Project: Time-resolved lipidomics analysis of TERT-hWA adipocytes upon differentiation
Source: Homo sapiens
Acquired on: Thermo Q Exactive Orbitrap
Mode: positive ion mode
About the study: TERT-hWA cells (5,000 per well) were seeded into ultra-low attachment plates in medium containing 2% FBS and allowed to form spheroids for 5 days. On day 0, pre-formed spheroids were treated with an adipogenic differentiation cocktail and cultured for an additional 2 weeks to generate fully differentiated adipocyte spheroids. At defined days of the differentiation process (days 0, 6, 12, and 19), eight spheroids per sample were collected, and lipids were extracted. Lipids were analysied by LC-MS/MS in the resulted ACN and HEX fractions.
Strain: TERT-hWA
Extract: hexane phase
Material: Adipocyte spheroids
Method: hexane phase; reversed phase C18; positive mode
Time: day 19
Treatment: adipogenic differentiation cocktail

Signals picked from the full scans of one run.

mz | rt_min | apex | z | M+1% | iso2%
572.4888 | 11.12 | 5.6e4 | - | - | -
553.3698 | 11.12 | 5.4e4 | - | - | -
577.4446 | 11.12 | 4.2e4 | - | - | -
576.5573 | 11.12 | 4.0e4 | - | - | -
567.4396 | 11.12 | 3.4e4 | - | - | -
626.5361 | 11.16 | 2.8e5 | 1 | 37 | -
619.4347 | 11.16 | 1.9e5 | 1 | 38 | -
585.4495 | 11.16 | 5.6e4 | - | - | -
415.1866 | 11.16 | 3.6e4 | - | - | -
312.2300 | 11.16 | 2.8e4 | - | - | -
274.1647 | 11.21 | 2.9e4 | - | - | -
362.2167 | 11.21 | 2.8e4 | - | - | -
374.0634 | 11.25 | 2.0e5 | - | - | -
325.2207 | 11.25 | 1.4e5 | - | - | -
741.5651 | 11.25 | 8.7e4 | 1 | 57 | -
513.3715 | 11.25 | 5.5e4 | - | - | -
266.1965 | 11.25 | 5.1e4 | - | - | -
764.6378 | 11.25 | 4.6e4 | - | - | -
497.8314 | 11.25 | 3.3e4 | - | - | -
736.6098 | 11.30 | 7.9e4 | 1 | 61 | -
271.1155 | 11.30 | 4.8e4 | - | - | -
757.5387 | 11.30 | 3.3e4 | - | - | -
443.3348 | 11.30 | 3.0e4 | - | - | -
385.2352 | 11.30 | 2.9e4 | - | - | -
268.1993 | 11.30 | 2.7e4 | - | - | -
715.5494 | 11.34 | 7.8e4 | 1 | 60 | -
271.0330 | 11.34 | 7.3e4 | - | - | -
394.3018 | 11.34 | 5.4e4 | - | - | -
424.8978 | 11.34 | 3.5e4 | - | - | -
337.2351 | 11.34 | 3.0e4 | - | - | -
416.8133 | 11.34 | 2.8e4 | - | - | -
710.5932 | 11.39 | 6.6e4 | 1 | 45 | -
520.4738 | 11.39 | 5.5e4 | - | - | -
630.8065 | 11.39 | 3.3e4 | - | - | -
643.4922 | 11.43 | 6.8e4 | - | - | -
738.6253 | 11.43 | 5.3e4 | - | - | -
699.7965 | 11.43 | 2.8e4 | - | - | -
255.0590 | 11.47 | 2.4e5 | - | - | -
793.5088 | 11.47 | 5.5e4 | - | - | -
285.2428 | 11.47 | 3.5e4 | - | - | -
908.2398 | 11.52 | 1.3e5 | 1 | 91 | 80
650.5365 | 11.56 | 2.1e5 | 1 | 52 | -
655.4923 | 11.56 | 1.8e5 | 1 | 53 | -
678.5679 | 11.56 | 8.4e4 | - | - | -
671.4658 | 11.56 | 8.1e4 | - | - | -
634.5414 | 11.56 | 5.6e4 | - | - | -
261.1312 | 11.56 | 2.7e4 | - | - | -
497.2590 | 11.61 | 3.2e4 | - | - | -
468.8907 | 11.61 | 3.0e4 | - | - | -
848.2727 | 11.65 | 1.1e5 | - | - | -
849.2740 | 11.65 | 9.9e4 | - | - | -
434.7810 | 11.65 | 3.6e4 | - | - | -
546.4892 | 11.65 | 3.5e4 | - | - | -
368.2648 | 11.65 | 3.0e4 | - | - | -
537.5706 | 11.70 | 6.1e4 | - | - | -
301.1623 | 11.70 | 3.2e4 | - | - | -
280.1758 | 11.70 | 3.1e4 | - | - | -
553.1987 | 11.70 | 2.9e4 | - | - | -
291.8718 | 11.70 | 2.9e4 | - | - | -
624.6411 | 11.74 | 2.7e5 | 1 | 45 | -
610.6253 | 11.74 | 2.0e5 | 1 | 37 | -
568.5786 | 11.74 | 1.6e5 | 1 | 42 | -
1096.0473 | 11.74 | 1.5e5 | 1 | 73 | -
596.6097 | 11.74 | 1.0e5 | 1 | 35 | -
949.7942 | 11.74 | 3.7e4 | - | - | -
392.3739 | 11.74 | 3.0e4 | - | - | -
845.8007 | 11.74 | 2.6e4 | - | - | -
670.5624 | 11.79 | 1.1e5 | - | - | -
675.5179 | 11.79 | 9.9e4 | - | - | -
429.2614 | 11.79 | 4.1e4 | - | - | -
660.5352 | 11.83 | 2.2e5 | 1 | 49 | -
653.4339 | 11.83 | 1.8e5 | - | - | -
712.2351 | 11.83 | 7.9e4 | - | - | -
637.4596 | 11.83 | 7.2e4 | - | - | -
532.5311 | 11.83 | 7.0e4 | - | - | -
698.5934 | 11.83 | 4.7e4 | - | - | -
638.5368 | 11.83 | 4.0e4 | - | - | -
330.3005 | 11.83 | 3.2e4 | - | - | -
284.9936 | 11.83 | 3.2e4 | - | - | -
429.8439 | 11.83 | 3.1e4 | - | - | -
339.2888 | 11.87 | 4.9e4 | - | - | -
316.2122 | 11.87 | 4.0e4 | - | - | -
476.9060 | 11.87 | 3.8e4 | - | - | -
253.1423 | 11.87 | 3.1e4 | - | - | -
544.8936 | 11.87 | 2.7e4 | - | - | -
638.5725 | 11.92 | 2.5e5 | 1 | 44 | -
1146.3277 | 11.92 | 1.3e5 | 1 | 109 | -
683.4862 | 11.92 | 5.6e4 | - | - | -
288.2172 | 11.92 | 4.6e4 | - | - | -
285.1312 | 11.92 | 4.0e4 | - | - | -
335.1749 | 11.92 | 3.8e4 | - | - | -
444.2877 | 11.92 | 3.7e4 | - | - | -
699.7967 | 11.92 | 3.1e4 | - | - | -
751.5505 | 11.96 | 1.7e5 | - | - | -
743.4440 | 11.96 | 1.2e5 | 1 | 66 | -
474.4887 | 11.96 | 6.6e4 | - | - | -
334.3318 | 11.96 | 6.2e4 | - | - | -
465.3777 | 11.96 | 5.7e4 | - | - | -
300.2171 | 11.96 | 5.0e4 | - | - | -
402.3583 | 11.96 | 4.2e4 | - | - | -
368.8718 | 11.96 | 3.9e4 | - | - | -
356.9101 | 11.96 | 3.7e4 | - | - | -
549.4877 | 12.01 | 2.6e5 | - | - | -
657.4678 | 12.01 | 2.0e5 | 1 | 31 | -
416.3741 | 12.01 | 1.8e5 | - | - | -
313.2738 | 12.01 | 1.8e5 | - | - | -
311.2574 | 12.01 | 1.8e5 | - | - | -
567.4990 | 12.01 | 8.3e4 | - | - | -
633.4886 | 12.01 | 7.9e4 | - | - | -
979.7585 | 12.01 | 6.7e4 | 1 | 83 | -
267.1207 | 12.01 | 3.8e4 | - | - | -
300.2537 | 12.01 | 3.6e4 | - | - | -
352.2483 | 12.01 | 3.5e4 | - | - | -
283.2260 | 12.01 | 3.4e4 | - | - | -
342.3004 | 12.01 | 3.2e4 | - | - | -
258.2068 | 12.01 | 3.1e4 | - | - | -
504.3611 | 12.05 | 2.4e5 | - | - | -
717.3875 | 12.05 | 2.2e5 | 1 | 50 | -
558.5101 | 12.05 | 2.1e5 | - | - | -
579.4405 | 12.05 | 1.3e5 | - | - | -
259.2056 | 12.05 | 3.8e4 | - | - | -
265.1802 | 12.05 | 3.7e4 | - | - | -
311.1470 | 12.05 | 3.5e4 | - | - | -
346.2228 | 12.05 | 3.4e4 | - | - | -
422.2904 | 12.05 | 3.2e4 | - | - | -
414.1835 | 12.14 | 1.2e5 | 1 | 28 | -
641.5127 | 12.14 | 1.0e5 | 1 | 36 | -
636.5570 | 12.14 | 7.7e4 | 1 | 39 | -
270.9780 | 12.14 | 3.4e4 | - | - | -
278.2693 | 12.14 | 3.2e4 | - | - | -
429.8440 | 12.14 | 3.1e4 | - | - | -
438.3494 | 12.19 | 6.3e4 | - | - | -
269.0746 | 12.19 | 5.1e4 | - | - | -
455.3139 | 12.19 | 3.8e4 | - | - | -
352.1031 | 12.19 | 3.5e4 | - | - | -
406.3296 | 12.19 | 3.1e4 | - | - | -
283.1513 | 12.23 | 3.4e4 | - | - | -
385.1540 | 12.23 | 2.6e4 | - | - | -
332.8402 | 12.28 | 4.5e4 | - | - | -
574.5413 | 12.28 | 4.5e4 | - | - | -
334.8373 | 12.28 | 4.0e4 | - | - | -
385.2353 | 12.28 | 2.9e4 | - | - | -
507.8601 | 12.28 | 2.9e4 | - | - | -
569.4342 | 12.32 | 1.7e5 | 1 | 34 | -
399.1786 | 12.32 | 3.8e4 | - | - | -
409.2722 | 12.32 | 3.5e4 | - | - | -
421.8892 | 12.32 | 2.7e4 | - | - | -
563.3701 | 12.37 | 3.1e4 | - | - | -
280.1754 | 12.41 | 3.5e4 | - | - | -
291.8718 | 12.41 | 3.0e4 | - | - | -
666.5669 | 12.46 | 2.5e5 | 1 | 49 | -
381.2997 | 12.46 | 1.9e5 | - | - | -
736.6452 | 12.46 | 1.4e5 | - | - | -
708.6136 | 12.46 | 1.1e5 | - | - | -
694.5987 | 12.46 | 9.9e4 | - | - | -
1047.7842 | 12.46 | 9.2e4 | 1 | 63 | -
378.3582 | 12.46 | 5.4e4 | - | - | -
751.5631 | 12.46 | 5.1e4 | - | - | -
285.2426 | 12.46 | 3.7e4 | - | - | -
264.9286 | 12.50 | 8.1e4 | - | - | -
355.2824 | 12.50 | 6.7e4 | - | - | -
551.5515 | 12.50 | 6.0e4 | - | - | -
256.8508 | 12.50 | 5.1e4 | - | - | -
399.3087 | 12.50 | 3.7e4 | - | - | -
271.2269 | 12.50 | 3.7e4 | - | - | -
381.3411 | 12.50 | 3.5e4 | - | - | -
480.3540 | 12.50 | 3.4e4 | - | - | -
251.1636 | 12.55 | 4.8e4 | - | - | -
274.1645 | 12.55 | 3.6e4 | - | - | -
982.2583 | 12.59 | 1.3e5 | 1 | 75 | 77
626.4824 | 12.59 | 1.0e5 | - | - | -
626.5900 | 12.59 | 9.9e4 | - | - | -
1021.7681 | 12.59 | 9.9e4 | 1 | 64 | -
769.5959 | 12.59 | 8.6e4 | 1 | 48 | -
699.4774 | 12.59 | 8.1e4 | - | - | -
626.5791 | 12.59 | 8.1e4 | - | - | -
696.6138 | 12.59 | 8.1e4 | - | - | -
764.6399 | 12.59 | 7.8e4 | - | - | -
521.4585 | 12.59 | 6.5e4 | - | - | -
417.3777 | 12.59 | 4.8e4 | - | - | -
777.8130 | 12.59 | 4.8e4 | - | - | -
260.1941 | 12.59 | 4.1e4 | - | - | -
529.4621 | 12.64 | 2.1e5 | 1 | 35 | -
640.5518 | 12.64 | 2.1e5 | - | - | -
597.4860 | 12.64 | 1.5e5 | - | - | -
710.6298 | 12.64 | 1.2e5 | 1 | 50 | -
353.2682 | 12.64 | 1.1e5 | - | - | -
668.5832 | 12.64 | 9.5e4 | - | - | -
712.6091 | 12.64 | 8.3e4 | 1 | 48 | -
633.6158 | 12.64 | 7.3e4 | - | - | -
609.5342 | 12.64 | 6.4e4 | - | - | -
299.2583 | 12.64 | 5.1e4 | - | - | -
293.1734 | 12.64 | 4.2e4 | - | - | -
429.2615 | 12.64 | 3.9e4 | - | - | -
317.3052 | 12.64 | 3.4e4 | - | - | -
759.5544 | 12.68 | 1.3e5 | 1 | 50 | -
766.6558 | 12.68 | 1.2e5 | 1 | 50 | -
567.8923 | 12.68 | 3.3e4 | - | - | -
683.5224 | 12.73 | 2.0e5 | 1 | 45 | -
706.5983 | 12.73 | 1.0e5 | - | - | -
717.5645 | 12.73 | 9.1e4 | 1 | 57 | -
922.2913 | 12.73 | 6.9e4 | - | - | -
703.5475 | 12.73 | 6.4e4 | - | - | -
698.5926 | 12.73 | 6.1e4 | - | - | -
337.2350 | 12.73 | 3.6e4 | - | - | -
770.5426 | 12.77 | 1.9e5 | 1 | 61 | -
775.4984 | 12.77 | 1.6e5 | 1 | 53 | -
488.5041 | 12.77 | 8.3e4 | - | - | -
699.4972 | 12.77 | 5.8e4 | - | - | -
621.4498 | 12.82 | 1.9e5 | 1 | 39 | -
546.8321 | 12.82 | 1.6e5 | - | - | -
268.1757 | 12.82 | 4.4e4 | - | - | -
439.8723 | 12.82 | 4.0e4 | - | - | -
462.1470 | 12.86 | 5.6e4 | - | - | -
408.9185 | 12.86 | 5.0e4 | - | - | -
263.0818 | 12.86 | 4.4e4 | - | - | -
276.2173 | 12.86 | 4.0e4 | - | - | -
400.9031 | 12.86 | 3.6e4 | - | - | -
744.5270 | 12.91 | 2.3e5 | 1 | 51 | -
590.5517 | 12.91 | 1.9e5 | 1 | 55 | -
492.4416 | 12.91 | 1.6e5 | - | - | -
749.4821 | 12.91 | 1.6e5 | 1 | 47 | -
943.7362 | 12.91 | 9.1e4 | 1 | 70 | -
535.4744 | 12.91 | 6.6e4 | - | - | -
719.8548 | 12.91 | 5.9e4 | - | - | -
310.9132 | 12.91 | 5.6e4 | - | - | -
765.4544 | 12.91 | 5.2e4 | - | - | -
772.5575 | 12.91 | 4.9e4 | - | - | -
606.7875 | 12.91 | 4.9e4 | - | - | -
393.2874 | 12.91 | 4.7e4 | - | - | -
964.7862 | 12.91 | 4.4e4 | - | - | -
740.7655 | 12.91 | 4.0e4 | - | - | -
284.9935 | 12.91 | 4.0e4 | - | - | -
384.3475 | 12.91 | 3.9e4 | - | - | -
257.0998 | 12.91 | 3.8e4 | - | - | -
557.4457 | 12.91 | 3.7e4 | - | - | -
489.8767 | 12.91 | 3.7e4 | - | - | -
283.1904 | 12.91 | 3.5e4 | - | - | -
567.3221 | 12.95 | 7.7e4 | - | - | -
415.2729 | 12.95 | 6.2e4 | - | - | -
331.2232 | 12.95 | 5.7e4 | - | - | -
560.4238 | 12.95 | 5.2e4 | - | - | -
352.2482 | 12.95 | 5.1e4 | - | - | -
886.7690 | 12.95 | 4.5e4 | - | - | -
324.2373 | 12.95 | 4.3e4 | - | - | -
334.8373 | 12.95 | 4.1e4 | - | - | -
766.5836 | 12.95 | 4.1e4 | - | - | -
631.8099 | 12.95 | 4.0e4 | - | - | -
455.3142 | 12.95 | 4.0e4 | - | - | -
253.2162 | 12.95 | 3.7e4 | - | - | -
494.8307 | 12.95 | 3.2e4 | - | - | -
666.5677 | 13.00 | 1.6e5 | 1 | 45 | -
616.8166 | 13.00 | 8.2e4 | - | - | -
468.8156 | 13.00 | 5.8e4 | - | - | -
674.7754 | 13.00 | 4.4e4 | - | - | -
335.1748 | 13.00 | 4.4e4 | - | - | -
295.2120 | 13.00 | 3.8e4 | - | - | -
389.3461 | 13.00 | 3.7e4 | - | - | -
342.3006 | 13.00 | 3.6e4 | - | - | -
359.8592 | 13.04 | 4.8e4 | - | - | -
476.9057 | 13.04 | 4.4e4 | - | - | -
434.7810 | 13.04 | 4.0e4 | - | - | -
268.1992 | 13.04 | 3.5e4 | - | - | -
820.7789 | 13.04 | 3.4e4 | - | - | -
271.2271 | 13.04 | 3.4e4 | - | - | -
317.1152 | 13.09 | 1.4e5 | - | - | -
271.1155 | 13.09 | 4.8e4 | - | - | -
694.5996 | 13.09 | 4.5e4 | - | - | -
332.8401 | 13.09 | 3.7e4 | - | - | -
544.8937 | 13.09 | 3.2e4 | - | - | -
393.2992 | 13.13 | 1.9e5 | 1 | 29 | -
351.0997 | 13.13 | 1.8e5 | 1 | 23 | -
671.5229 | 13.13 | 1.2e5 | - | - | -
672.5251 | 13.13 | 8.3e4 | - | - | -
425.2153 | 13.13 | 7.7e4 | - | - | -
349.0604 | 13.13 | 5.4e4 | - | - | -
456.2305 | 13.13 | 4.8e4 | - | - | -
454.2934 | 13.13 | 4.7e4 | - | - | -
442.3030 | 13.13 | 4.7e4 | - | - | -
288.1807 | 13.13 | 4.4e4 | - | - | -
450.3581 | 13.13 | 4.3e4 | - | - | -
385.2352 | 13.13 | 4.0e4 | - | - | -
286.2744 | 13.13 | 3.4e4 | - | - | -
716.4676 | 13.18 | 6.1e4 | - | - | -
698.5940 | 13.18 | 5.2e4 | - | - | -
687.4970 | 13.18 | 3.8e4 | - | - | -
974.8135 | 13.18 | 3.5e4 | - | - | -
436.8578 | 13.18 | 3.3e4 | - | - | -
645.5075 | 13.23 | 2.8e5 | 1 | 35 | -
661.4805 | 13.23 | 7.7e4 | - | - | -
669.5877 | 13.23 | 4.0e4 | - | - | -
330.3005 | 13.23 | 3.7e4 | - | - | -
303.2895 | 13.23 | 3.5e4 | - | - | -
659.5010 | 13.27 | 1.4e5 | - | - | -
652.6725 | 13.32 | 1.6e5 | 1 | 50 | -
596.6098 | 13.32 | 1.3e5 | - | - | -
624.6416 | 13.32 | 7.2e4 | - | - | -
639.6599 | 13.32 | 5.9e4 | - | - | -
350.9875 | 13.32 | 5.8e4 | - | - | -
271.0331 | 13.32 | 5.5e4 | - | - | -
514.8764 | 13.32 | 4.9e4 | - | - | -
280.2122 | 13.32 | 4.0e4 | - | - | -
448.3507 | 13.36 | 4.4e4 | - | - | -
313.2357 | 13.36 | 3.9e4 | - | - | -
366.2642 | 13.36 | 3.6e4 | - | - | -
640.5876 | 13.41 | 1.8e5 | 1 | 44 | -
818.1896 | 13.41 | 1.4e5 | - | - | -
819.1903 | 13.41 | 1.2e5 | 1 | 76 | 40
577.5192 | 13.41 | 8.1e4 | - | - | -
339.2888 | 13.41 | 7.3e4 | - | - | -
328.3213 | 13.41 | 4.5e4 | - | - | -
269.0745 | 13.41 | 4.5e4 | - | - | -
439.8724 | 13.41 | 3.8e4 | - | - | -
267.1207 | 13.41 | 3.5e4 | - | - | -
813.6587 | 13.45 | 2.2e5 | 1 | 53 | -
441.2982 | 13.45 | 1.7e5 | - | - | -
529.4626 | 13.45 | 1.2e5 | - | - | -
787.6426 | 13.50 | 6.3e4 | - | - | -
782.6877 | 13.50 | 5.0e4 | - | - | -
672.7779 | 13.50 | 4.1e4 | - | - | -
283.1514 | 13.50 | 4.0e4 | - | - | -
381.3412 | 13.50 | 3.7e4 | - | - | -
311.1469 | 13.50 | 3.6e4 | - | - | -
342.3006 | 13.50 | 3.3e4 | - | - | -
607.4711 | 13.54 | 2.3e5 | 1 | 45 | -
502.5200 | 13.54 | 3.9e4 | - | - | -
377.3267 | 13.54 | 3.8e4 | - | - | -
785.6271 | 13.54 | 3.4e4 | - | - | -
1057.2789 | 13.58 | 7.8e4 | - | - | -
704.5168 | 13.58 | 7.1e4 | - | - | -
1075.8158 | 13.58 | 4.4e4 | - | - | -
409.2722 | 13.58 | 4.2e4 | - | - | -
260.1940 | 13.58 | 3.8e4 | - | - | -
308.2072 | 13.58 | 3.5e4 | - | - | -
317.3054 | 13.58 | 3.4e4 | - | - | -
726.2869 | 13.63 | 1.4e5 | 1 | 71 | -
811.6417 | 13.63 | 9.1e4 | - | - | -
470.8126 | 13.63 | 6.4e4 | - | - | -
604.7906 | 13.63 | 5.5e4 | - | - | -
299.1469 | 13.63 | 5.0e4 | - | - | -
807.6904 | 13.63 | 4.7e4 | - | - | -
293.1734 | 13.63 | 4.5e4 | - | - | -
267.1579 | 13.67 | 5.4e4 | - | - | -
352.2336 | 13.67 | 3.7e4 | - | - | -
563.8219 | 13.72 | 4.2e4 | - | - | -
557.4466 | 13.72 | 4.0e4 | - | - | -
334.8372 | 13.72 | 3.2e4 | - | - | -
711.5532 | 13.76 | 2.1e5 | 1 | 51 | -
456.2306 | 13.76 | 4.0e4 | - | - | -
730.5995 | 13.81 | 1.6e5 | - | - | -
704.5818 | 13.81 | 1.3e5 | - | - | -
764.6762 | 13.81 | 8.1e4 | - | - | -
734.6294 | 13.81 | 6.9e4 | - | - | -
738.6272 | 13.81 | 5.9e4 | - | - | -
356.3890 | 13.81 | 4.7e4 | - | - | -
792.6730 | 13.85 | 7.0e4 | - | - | -
409.3316 | 13.85 | 7.0e4 | - | - | -
313.1622 | 13.85 | 5.3e4 | - | - | -
346.0097 | 13.85 | 5.2e4 | - | - | -
301.1620 | 13.85 | 4.7e4 | - | - | -
253.2162 | 13.85 | 4.5e4 | - | - | -
786.5735 | 13.90 | 1.9e5 | 1 | 63 | -
446.8884 | 13.90 | 6.6e4 | - | - | -
329.2301 | 13.90 | 6.0e4 | - | - | -
316.2121 | 13.90 | 4.5e4 | - | - | -
906.8265 | 13.90 | 4.4e4 | - | - | -
284.9935 | 13.90 | 4.4e4 | - | - | -
717.4831 | 13.94 | 2.5e5 | 1 | 53 | 53
637.5420 | 13.94 | 2.4e5 | 1 | 56 | -
770.6481 | 13.94 | 2.4e5 | - | - | -
795.4977 | 13.94 | 2.4e5 | 1 | 41 | -
1049.7994 | 13.94 | 2.3e5 | 1 | 68 | 27
771.6110 | 13.94 | 2.3e5 | 1 | 49 | -
549.4721 | 13.94 | 2.2e5 | - | - | -
863.4860 | 13.94 | 1.9e5 | - | - | -
724.6096 | 13.94 | 1.6e5 | - | - | -
744.5001 | 13.94 | 1.4e5 | - | - | -
828.8107 | 13.94 | 1.2e5 | - | - | -
785.4670 | 13.94 | 1.1e5 | - | - | -
695.6001 | 13.94 | 9.7e4 | - | - | -
626.8454 | 13.94 | 9.1e4 | - | - | -
794.6876 | 13.94 | 8.2e4 | - | - | -
322.2227 | 13.94 | 5.0e4 | - | - | -
295.2115 | 13.94 | 4.4e4 | - | - | -
793.6140 | 13.99 | 1.7e5 | 1 | 60 | -
393.2883 | 13.99 | 8.2e4 | - | - | -
832.7028 | 13.99 | 7.5e4 | - | - | -
837.6595 | 13.99 | 6.4e4 | - | - | -
313.2355 | 13.99 | 6.3e4 | - | - | -
256.8508 | 13.99 | 6.1e4 | - | - | -
422.2904 | 13.99 | 5.0e4 | - | - | -
478.1787 | 13.99 | 4.6e4 | - | - | -
271.2268 | 13.99 | 4.3e4 | - | - | -
470.2456 | 13.99 | 3.8e4 | - | - | -
355.2833 | 14.03 | 2.3e5 | - | - | -
642.5686 | 14.03 | 1.7e5 | - | - | -
745.5927 | 14.03 | 1.6e5 | 1 | 50 | -
782.6852 | 14.03 | 9.4e4 | - | - | -
666.5650 | 14.03 | 9.1e4 | - | - | -
523.4741 | 14.03 | 7.4e4 | - | - | -
